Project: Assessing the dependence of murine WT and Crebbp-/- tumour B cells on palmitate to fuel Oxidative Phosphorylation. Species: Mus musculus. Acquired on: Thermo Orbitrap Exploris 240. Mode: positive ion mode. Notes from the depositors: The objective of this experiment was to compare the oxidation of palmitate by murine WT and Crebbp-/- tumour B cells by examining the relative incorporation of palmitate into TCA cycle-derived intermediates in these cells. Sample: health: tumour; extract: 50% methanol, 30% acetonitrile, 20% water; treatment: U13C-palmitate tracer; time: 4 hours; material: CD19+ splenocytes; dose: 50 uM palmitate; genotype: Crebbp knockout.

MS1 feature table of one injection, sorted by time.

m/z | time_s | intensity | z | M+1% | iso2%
290.035 | 877 | 1.4e5 | - | - | -
128.954 | 880 | 4.3e5 | - | - | -
186.124 | 881 | 4.4e5 | - | - | -
294.056 | 881 | 5.4e4 | - | - | -
120.972 | 882 | 7.2e4 | - | - | -
194.085 | 883 | 8.8e5 | - | - | -
235.080 | 883 | 4.0e5 | 1 | 12 | -
236.073 | 883 | 2.6e5 | - | - | -
600.284 | 883 | 1.3e5 | 1 | 32 | -
356.006 | 883 | 8.5e4 | - | - | -
339.621 | 884 | 1.3e5 | 2 | 35 | -
296.926 | 884 | 9.3e4 | - | - | -
194.118 | 885 | 1.0e6 | - | - | -
397.184 | 885 | 2.0e5 | 2 | 42 | -
212.081 | 885 | 5.4e4 | - | - | -
406.189 | 886 | 5.5e5 | 2 | 36 | -
263.146 | 886 | 1.9e5 | 1 | 11 | -
128.954 | 887 | 7.6e5 | - | - | -
376.018 | 887 | 7.4e4 | - | - | -
218.949 | 888 | 9.3e4 | - | - | -
260.880 | 888 | 6.0e4 | - | - | -
216.066 | 889 | 8.5e4 | - | - | -
398.000 | 889 | 5.6e4 | - | - | -
162.929 | 890 | 1.7e5 | - | - | -
467.147 | 890 | 5.7e4 | - | - | -
164.930 | 891 | 3.1e5 | - | - | -
100.077 | 891 | 1.4e5 | - | - | -
202.922 | 892 | 2.9e5 | - | - | -
144.927 | 892 | 6.9e4 | - | - | -
340.041 | 892 | 6.2e4 | - | - | -
296.052 | 893 | 2.5e5 | - | - | -
268.893 | 893 | 2.3e5 | - | - | -
186.944 | 893 | 1.5e5 | - | - | -
180.964 | 893 | 1.2e5 | - | - | -
252.025 | 893 | 6.5e4 | - | - | -
827.923 | 893 | 5.6e4 | 2 | 80 | -
186.912 | 894 | 2.7e5 | - | - | -
362.023 | 894 | 1.8e5 | - | - | -
226.937 | 894 | 1.5e5 | - | - | -
402.016 | 894 | 1.4e5 | - | - | -
140.972 | 894 | 6.9e4 | - | - | -
118.086 | 895 | 6.4e5 | - | - | -
226.904 | 895 | 2.9e5 | - | - | -
266.897 | 895 | 2.0e5 | - | - | -
292.908 | 895 | 1.6e5 | - | - | -
308.886 | 895 | 1.6e5 | - | - | -
484.896 | 895 | 1.3e5 | - | - | -
398.873 | 895 | 8.9e4 | - | - | -
332.869 | 895 | 8.5e4 | - | - | -
312.908 | 895 | 8.1e4 | - | - | -
460.841 | 895 | 7.0e4 | - | - | -
250.892 | 895 | 6.2e4 | - | - | -
467.988 | 895 | 6.1e4 | - | - | -
374.858 | 896 | 1.6e5 | - | - | -
358.880 | 896 | 1.1e5 | - | - | -
464.845 | 896 | 9.1e4 | - | - | -
414.850 | 896 | 6.9e4 | - | - | -
175.133 | 896 | 6.0e4 | - | - | -
286.928 | 896 | 5.8e4 | - | - | -
530.816 | 896 | 5.7e4 | - | - | -
544.823 | 896 | 5.5e4 | - | - | -
186.124 | 897 | 4.6e5 | - | - | -
378.880 | 897 | 8.9e4 | - | - | -
546.793 | 897 | 7.2e4 | - | - | -
94.065 | 897 | 6.7e4 | - | - | -
529.988 | 897 | 5.6e4 | - | - | -
480.822 | 897 | 5.6e4 | - | - | -
444.851 | 898 | 7.4e4 | - | - | -
316.188 | 899 | 6.2e4 | - | - | -
405.200 | 900 | 3.8e5 | - | - | -
582.273 | 900 | 1.2e5 | - | - | -
212.089 | 902 | 1.3e5 | - | - | -
215.094 | 902 | 6.4e4 | - | - | -
100.078 | 902 | 5.6e4 | - | - | -
168.941 | 904 | 6.3e4 | - | - | -
98.071 | 906 | 1.2e5 | - | - | -
128.945 | 906 | 8.0e4 | - | - | -
168.949 | 907 | 4.5e5 | - | - | -
168.952 | 907 | 1.3e5 | - | - | -
194.118 | 908 | 8.8e5 | - | - | -
234.910 | 908 | 4.8e5 | - | - | -
274.900 | 908 | 3.0e5 | - | - | -
128.947 | 908 | 1.7e5 | - | - | -
72.759 | 908 | 8.8e4 | - | - | -
783.779 | 908 | 6.9e4 | - | - | -
128.950 | 909 | 6.0e5 | - | - | -
234.924 | 909 | 4.1e5 | - | - | -
581.838 | 909 | 3.1e5 | - | - | -
168.941 | 909 | 2.2e5 | - | - | -
122.058 | 909 | 1.4e5 | - | - | -
128.974 | 909 | 1.2e5 | - | - | -
678.816 | 909 | 9.7e4 | - | - | -
854.797 | 909 | 8.9e4 | - | - | -
292.921 | 909 | 7.2e4 | - | - | -
873.804 | 910 | 2.5e5 | - | - | -
128.949 | 910 | 2.1e5 | - | - | -
621.857 | 910 | 2.1e5 | - | - | -
166.975 | 910 | 1.9e5 | - | - | -
728.323 | 910 | 1.7e5 | 2 | 73 | -
781.304 | 910 | 1.5e5 | - | - | -
